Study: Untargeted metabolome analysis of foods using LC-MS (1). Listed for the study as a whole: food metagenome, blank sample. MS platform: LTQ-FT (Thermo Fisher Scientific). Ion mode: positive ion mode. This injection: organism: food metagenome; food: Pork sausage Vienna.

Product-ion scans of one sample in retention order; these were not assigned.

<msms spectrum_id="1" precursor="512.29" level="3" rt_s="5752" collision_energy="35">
<mz>161.0954 259.1574 305.1849 310.1278 333.1416 336.2596 338.2314 343.1844 345.3218 352.3358 364.3337 371.2253 381.3792 383.2733 390.2892 399.1865 401.4123 427.2585 429.3511 470.2498 484.2787 494.3651</mz>
<intensity>2 2 3 2 2 9 15 2 6 2 2 5 2 2 2 13 3 44 2 4 100 2</intensity>
</msms>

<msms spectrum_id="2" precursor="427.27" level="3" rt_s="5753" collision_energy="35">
<mz>161.1040 175.0205 186.6909 214.9872 253.2417 259.1898 273.1293 277.1804 304.5595 305.2686 345.3903 351.1615 367.1276 371.1528 379.3756 381.1285 385.1127 391.3513 397.3566 399.2386 409.3699</mz>
<intensity>24 3 6 8 7 4 7 20 8 24 19 4 3 9 11 7 11 16 25 100 45</intensity>
</msms>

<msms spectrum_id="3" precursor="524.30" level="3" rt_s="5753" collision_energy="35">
<mz>178.2076 186.9879 239.9569 253.0782 267.2064 277.3091 305.3897 322.2693 346.1393 348.1767 369.3611 374.3476 389.0826 397.4289 409.3759 425.3235 427.3921 435.3831 437.5101 453.2068 496.3000 506.1926</mz>
<intensity>2 3 2 2 2 3 3 11 2 7 2 2 3 4 3 30 3 16 1 100 41 3</intensity>
</msms>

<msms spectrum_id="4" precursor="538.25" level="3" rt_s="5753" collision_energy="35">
<mz>187.0560 201.1187 228.9527 237.2291 267.1391 279.1707 305.2247 331.2621 336.1666 337.9878 362.1664 364.2789 388.2848 397.3204 416.3132 425.1913 435.2797 437.2535 453.1371 494.3112 510.3762 520.3339</mz>
<intensity>10 2 1 1 2 3 3 2 19 2 7 5 5 5 2 39 11 2 100 2 67 3</intensity>
</msms>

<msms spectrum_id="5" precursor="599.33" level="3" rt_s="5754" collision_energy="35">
<mz>253.2642 279.2084 281.0652 306.9836 366.3541 373.1874 378.3625 383.2057 385.1647 392.1924 401.2122 411.1748 429.1263 451.4320 486.2755 488.3244 496.2287 512.0298 513.0964 514.3497 516.3826 581.7155</mz>
<intensity>1 5 2 3 100 2 1 12 2 13 11 1 7 10 19 2 1 2 3 59 2 1</intensity>
</msms>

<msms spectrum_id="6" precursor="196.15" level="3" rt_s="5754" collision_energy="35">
<mz>68.9434 81.1186 83.2530 83.8654 94.8112 97.1199 109.0212 111.9314 114.2216 121.1384 122.9290 125.2291 128.1161 133.1265 137.1922 140.2058 142.3252 148.7457 151.0520 153.9575 161.1913 178.8923</mz>
<intensity>11 14 10 5 40 45 16 31 24 11 24 23 26 20 26 11 11 24 100 20 9 43</intensity>
</msms>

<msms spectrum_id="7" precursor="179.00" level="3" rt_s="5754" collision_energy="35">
<mz>79.0424 106.7775 118.9575 120.9328 122.9221 133.2027 137.0197 151.1170 161.1662</mz>
<intensity>31 59 27 19 26 46 11 23 100</intensity>
</msms>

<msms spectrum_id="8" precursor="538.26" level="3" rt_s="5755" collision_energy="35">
<mz>227.1949 277.0350 287.0543 298.3878 303.0137 305.1090 312.5656 331.1426 390.3511 397.2434 407.2504 409.2444 411.4337 416.2815 417.0533 425.2961 453.2895 454.3182 470.2296 494.5421 510.3541 520.4575</mz>
<intensity>16 10 6 7 7 12 9 17 8 9 8 6 10 29 8 19 93 12 7 11 100 15</intensity>
</msms>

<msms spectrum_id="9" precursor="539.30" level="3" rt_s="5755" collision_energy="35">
<mz>165.9409 226.9420 277.5651 294.4037 303.2825 305.1691 306.2910 332.2291 389.3011 398.5092 409.1690 412.1503 416.2032 417.4340 425.3735 426.3683 453.4308 454.3466 495.3167 510.7644 511.4077 521.3070</mz>
<intensity>4 6 3 4 5 5 5 13 4 3 3 8 4 9 13 23 24 53 6 19 100 13</intensity>
</msms>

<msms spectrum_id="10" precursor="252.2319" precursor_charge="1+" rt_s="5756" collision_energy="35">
<mz>79.0210 90.9100 94.9923 96.9924 104.9770 106.9812 109.0333 119.0406 120.9384 123.0606 133.0032 137.0180 151.0379 154.1414 168.2173 170.0583 178.1727 179.1164 182.1533 196.1434 210.2350 234.2835</mz>
<intensity>15 7 46 23 15 19 16 17 11 8 15 12 6 12 10 7 7 100 15 100 12 7</intensity>
</msms>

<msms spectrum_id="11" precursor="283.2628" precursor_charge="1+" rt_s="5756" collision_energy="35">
<mz>109.0492 140.9787 143.0603 149.0215 151.0826 152.9515 154.8685 157.0213 163.0443 167.2022 171.0520 181.1610 185.0104 191.1046 195.2012 199.0883 209.1930 213.0567 227.1492 241.1324 247.1786 265.1775</mz>
<intensity>1 1 1 1 1 1 1 2 1 1 5 1 6 1 2 8 2 8 6 2 26 100</intensity>
</msms>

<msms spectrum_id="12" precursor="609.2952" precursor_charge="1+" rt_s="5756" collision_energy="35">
<mz>186.9679 237.2633 312.3448 355.1128 376.2698 390.1989 425.2580 426.2771 453.1608 454.0679 461.3954 462.2218 496.1802 497.2780 510.2787 524.2094 525.2242 538.2172 539.2438</mz>
<intensity>1 2 1 4 3 3 1 2 15 4 3 2 5 1 2 100 57 52 27</intensity>
</msms>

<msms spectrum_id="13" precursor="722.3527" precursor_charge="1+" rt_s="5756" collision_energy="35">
<mz>524.2164 538.0894 609.2959</mz>
<intensity>6 3 100</intensity>
</msms>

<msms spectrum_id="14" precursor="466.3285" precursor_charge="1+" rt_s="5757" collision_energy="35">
<mz>172.9692 326.1531 423.2652 424.2317 448.2650 449.2647</mz>
<intensity>1 1 11 30 25 100</intensity>
</msms>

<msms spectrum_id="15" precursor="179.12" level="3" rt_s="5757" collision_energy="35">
<mz>72.7150 81.1322 90.9038 92.9549 94.9480 96.9739 104.9867 107.0146 109.0776 119.0579 123.1750 132.8988 137.3010 151.1679 161.2050</mz>
<intensity>8 6 17 17 8 28 44 16 6 21 9 41 16 6 100</intensity>
</msms>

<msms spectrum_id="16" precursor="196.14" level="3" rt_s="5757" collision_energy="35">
<mz>67.0966 68.8862 80.9024 82.5302 92.7571 95.0242 97.0196 104.9849 109.1083 110.8415 118.6441 120.9717 122.9515 126.0030 135.0660 136.8301 140.0509 151.2787 161.1198 168.2420 179.0003</mz>
<intensity>10 7 21 15 9 100 66 15 6 16 9 8 9 22 9 45 35 16 50 29 29</intensity>
</msms>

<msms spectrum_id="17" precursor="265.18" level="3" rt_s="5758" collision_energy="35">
<mz>95.0011 108.9741 111.0351 123.0590 124.8666 135.0735 137.0871 148.9497 151.1169 163.1490 165.1035 166.8778 177.1722 179.1760 191.2627 209.2303 247.3052</mz>
<intensity>3 2 1 4 1 2 2 2 4 4 2 2 4 2 4 1 100</intensity>
</msms>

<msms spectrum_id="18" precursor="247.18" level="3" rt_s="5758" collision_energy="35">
<mz>80.9322 94.9849 106.9109 108.9988 120.9267 122.8873 124.0773 134.9216 140.5687 149.0581 163.1762 165.2894 177.2044 178.8363 191.1381 205.0799 219.1953</mz>
<intensity>5 11 2 57 49 22 12 81 4 92 100 8 83 8 95 51 5</intensity>
</msms>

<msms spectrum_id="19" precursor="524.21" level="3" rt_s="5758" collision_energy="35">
<mz>160.9067 187.2037 192.1853 227.0128 287.1834 293.2635 322.2274 331.1469 333.1036 347.0213 350.1813 371.2972 376.4011 388.2098 409.0643 425.2809 428.1816 435.3747 453.0807 453.6884 455.0722 496.4022</mz>
<intensity>7 3 1 2 1 1 9 4 1 3 3 3 4 4 2 26 3 7 100 5 4 47</intensity>
</msms>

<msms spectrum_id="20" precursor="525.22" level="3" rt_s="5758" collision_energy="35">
<mz>158.0274 202.1190 224.2655 225.1431 279.5190 303.0433 323.2717 370.6116 379.1469 389.1291 397.9479 406.4255 407.3426 409.4045 410.2312 425.2529 426.2336 436.0858 453.2831 454.1387 497.3128 507.2442</mz>
<intensity>3 3 3 5 3 3 26 4 4 3 3 6 5 5 10 17 28 5 28 100 86 8</intensity>
</msms>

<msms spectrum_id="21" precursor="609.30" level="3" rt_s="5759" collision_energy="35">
<mz>237.0819 243.9856 376.3569 386.2037 425.1109 453.2108 496.4473 524.2966 538.2130</mz>
<intensity>1 2 2 1 3 18 2 100 41</intensity>
</msms>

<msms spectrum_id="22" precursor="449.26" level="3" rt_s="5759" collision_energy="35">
<mz>155.0410 155.8976 166.8285 242.9882 251.9698 295.3864 299.1770 307.8595 363.2917 366.6046 393.8367 406.0666</mz>
<intensity>19 25 53 29 61 55 16 68 35 29 100 27</intensity>
</msms>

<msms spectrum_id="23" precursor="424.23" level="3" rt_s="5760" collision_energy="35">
<mz>124.8876 155.1066 172.9890 173.9591 243.3226 251.1391 308.2744 312.2899 324.7061 339.9859 354.2980 393.2171</mz>
<intensity>7 7 100 30 2 3 20 12 2 8 4 11</intensity>
</msms>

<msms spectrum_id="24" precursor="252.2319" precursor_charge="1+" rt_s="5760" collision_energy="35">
<mz>78.9540 80.8861 83.0162 93.0870 94.9837 96.8929 104.9159 107.0803 109.0480 110.9224 118.9624 121.0133 123.0211 128.1434 133.0712 137.0542 151.1239 154.0911 161.0910 168.0108 178.9850 196.1874</mz>
<intensity>8 10 11 12 37 27 14 10 12 9 27 8 7 5 13 8 11 20 35 12 100 92</intensity>
</msms>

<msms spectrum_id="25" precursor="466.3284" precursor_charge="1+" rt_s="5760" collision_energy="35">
<mz>172.9572 311.1957 423.3010 448.2025</mz>
<intensity>2 2 23 100</intensity>
</msms>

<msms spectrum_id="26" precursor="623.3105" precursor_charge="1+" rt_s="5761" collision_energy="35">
<mz>227.1172 312.2210 345.1314 364.2399 390.1547 416.1117 425.2682 453.2928 475.2629 494.3415 509.6932 510.3515 520.3494 538.2726 605.4532</mz>
<intensity>3 13 1 7 1 2 1 8 3 1 2 16 6 100 3</intensity>
</msms>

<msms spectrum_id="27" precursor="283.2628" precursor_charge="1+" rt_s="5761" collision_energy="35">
<mz>129.0270 135.1344 140.8601 143.0148 148.9616 151.0656 153.1225 156.9622 167.0471 171.0786 177.2176 181.0519 185.0929 199.1639 213.1465 227.1003 241.2135 247.2038 265.2010</mz>
<intensity>2 1 1 2 2 1 1 3 1 6 1 1 8 8 9 6 2 21 100</intensity>
</msms>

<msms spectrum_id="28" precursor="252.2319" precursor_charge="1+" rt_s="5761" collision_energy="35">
<mz>80.9142 92.9886 94.9926 96.9973 104.8786 107.0166 108.9424 119.0796 120.8966 133.0298 137.0993 140.0886 151.1157 154.0906 161.0498 162.1127 168.0895 179.0162 180.0633 182.1661 196.1027 197.1226</mz>
<intensity>12 12 57 32 11 15 12 19 10 13 17 10 10 11 32 15 18 100 35 14 97 35</intensity>
</msms>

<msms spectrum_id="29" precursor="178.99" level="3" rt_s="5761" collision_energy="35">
<mz>73.0475 96.9931 107.1231 108.9151 121.1011 123.0514 132.9120</mz>
<intensity>40 57 100 16 95 70 55</intensity>
</msms>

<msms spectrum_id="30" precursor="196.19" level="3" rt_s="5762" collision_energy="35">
<mz>68.7733 80.9691 93.0677 95.0124 98.0851 105.1109 109.0287 111.9008 123.0793 128.2034 135.1420 136.9941 140.0892 151.1783 161.1348 179.2313</mz>
<intensity>17 16 13 100 26 15 65 6 23 29 69 81 36 75 62 60</intensity>
</msms>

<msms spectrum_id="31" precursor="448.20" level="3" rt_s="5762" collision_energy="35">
<mz>139.0609 150.1675 152.8787 155.0266 249.9747 250.8270 251.5429 263.1490 293.3931 294.2359 333.5176 349.1704 392.6026 404.6743 405.3758</mz>
<intensity>11 4 19 95 7 40 6 16 100 19 8 3 9 9 8</intensity>
</msms>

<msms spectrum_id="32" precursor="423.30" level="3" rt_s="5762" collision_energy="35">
<mz>173.0208 202.3612 265.2077 353.3680 367.4204</mz>
<intensity>95 27 16 25 100</intensity>
</msms>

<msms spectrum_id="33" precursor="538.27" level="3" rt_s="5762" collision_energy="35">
<mz>166.0579 226.9978 255.0537 278.9186 281.1324 293.0902 303.2905 305.1607 331.1003 338.2568 339.1127 371.3533 383.4162 390.3628 411.4019 416.3099 425.3239 435.1804 453.2371 480.4370 510.3902 520.3057</mz>
<intensity>8 15 5 5 9 4 5 9 15 3 5 11 4 5 4 17 30 17 100 3 99 12</intensity>
</msms>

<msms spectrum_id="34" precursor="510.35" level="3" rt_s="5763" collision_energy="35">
<mz>174.9198 200.7563 237.0958 275.1008 303.3476 336.5626 361.9465 362.5606 371.1802 375.2233 383.3143 388.4849 397.1465 425.3545 430.3326 482.5831</mz>
<intensity>6 14 7 13 10 11 9 9 7 8 34 34 98 100 7 22</intensity>
</msms>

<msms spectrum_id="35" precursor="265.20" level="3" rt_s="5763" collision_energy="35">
<mz>96.9346 109.0579 110.7552 112.9908 121.1344 122.9493 134.9997 137.0605 149.1068 151.1601 152.8803 163.1677 165.1457 177.0346 179.1936 181.0074 191.1386 195.1228 247.1571 247.7682</mz>
<intensity>4 2 1 1 1 3 2 3 3 2 2 6 4 9 2 2 7 2 100 2</intensity>
</msms>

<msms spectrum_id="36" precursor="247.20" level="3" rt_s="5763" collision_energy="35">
<mz>80.9128 93.1282 94.9535 97.2236 107.0660 109.1035 121.1253 123.0141 135.0318 137.0756 149.0799 151.2688 163.1443 165.2435 177.2366 191.1878 205.1842 219.0449</mz>
<intensity>8 3 14 6 11 26 32 24 37 2 100 1 100 20 97 73 16 3</intensity>
</msms>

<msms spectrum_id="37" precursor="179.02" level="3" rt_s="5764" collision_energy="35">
<mz>68.8552 71.0440 78.9644 80.9682 82.8190 84.7008 93.0765 94.8849 96.9998 105.1914 106.8921 109.2012 118.9602 135.2906 150.9165 161.0918</mz>
<intensity>2 4 27 8 5 4 3 18 8 9 18 1 13 2 18 100</intensity>
</msms>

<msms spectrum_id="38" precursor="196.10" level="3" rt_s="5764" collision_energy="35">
<mz>68.5961 69.2866 80.8346 92.8738 95.0763 97.0349 108.8986 112.0171 118.8868 126.0537 128.0569 133.1948 135.1610 136.9466 140.1741 151.2745 161.0292 179.2144</mz>
<intensity>7 11 5 4 63 24 4 21 9 8 20 25 9 49 9 11 100 25</intensity>
</msms>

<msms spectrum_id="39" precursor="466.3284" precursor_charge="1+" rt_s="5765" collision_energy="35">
<mz>173.0526 423.2660 448.2343 448.9257</mz>
<intensity>2 26 100 1</intensity>
</msms>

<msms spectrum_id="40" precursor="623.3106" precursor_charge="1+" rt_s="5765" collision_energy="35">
<mz>227.1191 251.3026 260.1574 277.1077 312.2921 331.1259 341.3954 362.3290 364.3581 388.3409 390.2581 416.3644 425.2398 453.2029 494.3414 510.3267 520.2691 537.7828 538.4200 565.2354 604.4224 605.3804</mz>
<intensity>9 1 2 1 13 1 1 1 6 4 2 1 2 8 1 18 5 9 100 2 2 2</intensity>
</msms>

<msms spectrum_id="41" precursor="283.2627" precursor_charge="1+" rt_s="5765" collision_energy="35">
<mz>129.0340 135.1103 143.1340 149.0532 152.9793 156.9153 163.0374 166.9663 168.9549 171.0917 177.1552 181.0996 185.0946 191.1309 195.1249 199.0571 209.1697 213.1646 227.1397 241.1103 247.2070 265.1962</mz>
<intensity>2 1 2 1 1 2 1 1 1 5 2 1 8 1 1 9 1 8 5 2 23 100</intensity>
</msms>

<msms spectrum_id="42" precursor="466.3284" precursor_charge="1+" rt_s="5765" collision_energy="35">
<mz>154.9445 172.9456 282.8597 325.4020 406.1641 423.1861 424.2466 448.3827 449.3446</mz>
<intensity>2 1 1 1 2 20 30 61 100</intensity>
</msms>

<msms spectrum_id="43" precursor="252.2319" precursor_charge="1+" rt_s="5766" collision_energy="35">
<mz>78.8910 80.9203 92.9939 94.9169 95.9586 96.9098 98.0016 105.0494 106.9824 109.0686 118.9606 121.0292 132.9622 137.1163 154.1220 161.1577 168.1727 179.0272 180.0496 182.1231 196.1412 197.1145</mz>
<intensity>8 10 10 45 7 15 8 8 11 15 19 9 11 12 15 19 16 100 28 14 92 29</intensity>
</msms>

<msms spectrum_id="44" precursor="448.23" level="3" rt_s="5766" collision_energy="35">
<mz>132.6825 138.5828 155.0793 167.0614 250.8967 306.5944 405.2862 430.8761</mz>
<intensity>9 5 62 13 70 10 100 14</intensity>
</msms>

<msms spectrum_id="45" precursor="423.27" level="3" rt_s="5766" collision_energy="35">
<mz>154.8693 172.9391 249.2503 261.2079 306.9946 311.0753 325.2847 337.9868 339.0935 353.4794 367.0937</mz>
<intensity>4 100 5 4 3 33 12 12 7 9 9</intensity>
</msms>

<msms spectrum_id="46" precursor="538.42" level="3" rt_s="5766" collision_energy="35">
<mz>166.1921 199.1259 227.0871 249.0962 261.2764 312.1548 331.1547 340.0653 350.0413 364.3588 371.2832 395.4160 397.4514 407.2357 409.3590 416.0176 416.6946 425.3258 437.2199 453.2891 510.3134 520.2704</mz>
<intensity>17 6 16 6 5 7 5 4 4 11 11 5 15 13 7 17 5 25 4 100 53 29</intensity>
</msms>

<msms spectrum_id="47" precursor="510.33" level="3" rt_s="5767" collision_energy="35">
<mz>274.9907 285.1115 303.3453 380.9147 425.2791</mz>
<intensity>38 45 18 43 100</intensity>
</msms>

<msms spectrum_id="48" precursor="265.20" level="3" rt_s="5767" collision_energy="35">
<mz>94.7774 96.9136 111.1241 123.0626 135.1128 136.8591 138.7539 149.1077 150.9341 163.1543 165.0690 167.0572 177.1723 191.0520 195.1251 205.1503 219.1174 247.2563</mz>
<intensity>1 2 1 3 2 2 1 7 4 9 2 2 3 2 2 2 1 100</intensity>
</msms>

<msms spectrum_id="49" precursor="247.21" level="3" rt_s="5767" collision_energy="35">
<mz>81.1506 94.9704 107.1650 109.0570 120.7421 122.8353 134.1261 135.1819 137.3400 148.5293 149.1931 151.1905 163.0281 177.1870 179.2559 191.0546 205.1743 219.0495</mz>
<intensity>8 11 3 3 9 3 13 40 36 11 90 3 73 34 9 100 6 14</intensity>
</msms>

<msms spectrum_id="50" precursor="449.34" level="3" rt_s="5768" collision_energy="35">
<mz>155.1902 166.9911 167.9794 195.9779 251.6563 252.5302 265.0550 294.2834 307.3943 322.1866 334.3817 357.4733 364.1355 393.3776 406.3200 431.4604</mz>
<intensity>100 20 6 16 28 18 5 17 27 15 35 8 13 13 60 37</intensity>
</msms>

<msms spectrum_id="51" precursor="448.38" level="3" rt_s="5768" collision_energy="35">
<mz>139.0173 155.0210 293.5782 294.7131 295.8813 335.3842 350.5391 421.2814 431.2833</mz>
<intensity>9 26 51 23 10 45 14 100 11</intensity>
</msms>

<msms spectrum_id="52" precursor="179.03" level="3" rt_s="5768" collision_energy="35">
<mz>78.9010 94.9090 97.0417 104.9546 106.9759 118.5005 119.3891 161.1540</mz>
<intensity>17 18 32 100 88 6 44 39</intensity>
</msms>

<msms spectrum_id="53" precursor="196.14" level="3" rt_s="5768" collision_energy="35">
<mz>66.9832 71.7743 80.6977 82.9490 85.8981 93.0048 94.9933 105.1472 107.0725 109.0498 112.0018 119.1591 122.9966 124.3549 125.9090 128.0191 135.2243 137.2438 151.0866 153.0748 161.2780 178.9174</mz>
<intensity>19 19 49 59 31 23 65 57 36 20 42 58 89 57 27 23 24 22 54 32 34 100</intensity>
</msms>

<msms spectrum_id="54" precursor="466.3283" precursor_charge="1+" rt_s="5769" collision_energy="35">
<mz>172.9074 423.3012 447.7918 448.3948</mz>
<intensity>2 38 20 100</intensity>
</msms>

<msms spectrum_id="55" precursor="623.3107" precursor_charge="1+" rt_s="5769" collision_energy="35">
<mz>227.0188 312.1900 338.2595 341.3936 362.3578 364.3068 388.3467 390.3404 425.2315 435.3627 449.0012 453.1703 455.1638 494.3126 509.7616 510.3841 520.3707 537.6883 538.3516 565.3840 604.5296 605.4882</mz>
<intensity>12 25 3 1 1 5 3 3 3 1 2 9 1 2 1 12 2 6 100 1 2 4</intensity>
</msms>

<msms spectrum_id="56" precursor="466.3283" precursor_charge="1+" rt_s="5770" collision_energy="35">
<mz>155.1461 173.0162 251.1023 308.3807 374.9594 423.1694 424.1963 448.4574 449.3602</mz>
<intensity>1 1 2 1 1 9 33 28 100</intensity>
</msms>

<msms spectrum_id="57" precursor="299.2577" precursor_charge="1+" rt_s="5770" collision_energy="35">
<mz>189.1841 201.0737 214.9357 243.2339 263.3279 281.1443</mz>
<intensity>1 2 1 1 3 100</intensity>
</msms>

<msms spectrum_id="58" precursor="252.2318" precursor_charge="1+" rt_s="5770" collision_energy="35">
<mz>79.0418 80.9932 82.9523 92.9423 94.9982 96.9918 105.0148 106.9434 109.0418 118.9120 121.1145 133.0002 136.9721 151.0237 154.1145 161.1182 162.1369 168.0939 179.0175 180.1103 182.0165 196.1052</mz>
<intensity>8 9 7 10 43 22 11 14 15 13 7 9 11 8 13 24 10 12 79 24 11 100</intensity>
</msms>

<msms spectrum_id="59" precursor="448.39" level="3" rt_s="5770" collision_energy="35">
<mz>139.3080 153.1758 155.0589 181.0438 195.2732 251.1193 264.6662 265.3230 277.6567 292.4984 293.2402 294.4947 307.2995 312.0646 349.2167 350.4979 392.4652 405.2416 430.7173</mz>
<intensity>24 17 48 33 33 100 5 11 5 27 33 49 4 12 20 11 27 55 6</intensity>
</msms>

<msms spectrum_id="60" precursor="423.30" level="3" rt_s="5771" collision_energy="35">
<mz>150.7703 155.0420 173.0026 191.1312 249.9508 289.5473 297.0241 307.5074 311.3109 325.4055 339.3040 367.0736 381.3845</mz>
<intensity>2 12 100 3 3 3 8 22 2 3 7 3 5</intensity>
</msms>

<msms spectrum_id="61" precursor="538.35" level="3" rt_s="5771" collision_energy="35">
<mz>166.0805 168.7790 227.1922 251.2221 259.1838 279.0630 300.8478 313.1776 336.4771 364.3771 388.4520 390.3703 396.2450 407.4528 408.9904 416.3656 425.2691 453.1855 455.1478 494.6844 510.3304 520.3278</mz>
<intensity>11 5 20 8 5 6 6 5 5 6 17 16 6 9 8 35 39 66 9 6 100 37</intensity>
</msms>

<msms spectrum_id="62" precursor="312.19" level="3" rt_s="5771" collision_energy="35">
<mz>111.9237 163.9362 226.0876 227.0985</mz>
<intensity>13 2 3 100</intensity>
</msms>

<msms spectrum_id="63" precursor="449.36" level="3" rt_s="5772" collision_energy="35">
<mz>152.8309 154.9729 180.7197 208.3762 251.1157 252.2296 285.1282 293.4224 294.2095 295.4486 308.1725 350.1682 369.5227 405.8789 406.7801 413.1928</mz>
<intensity>18 29 9 26 12 36 6 100 13 18 28 26 29 61 36 19</intensity>
</msms>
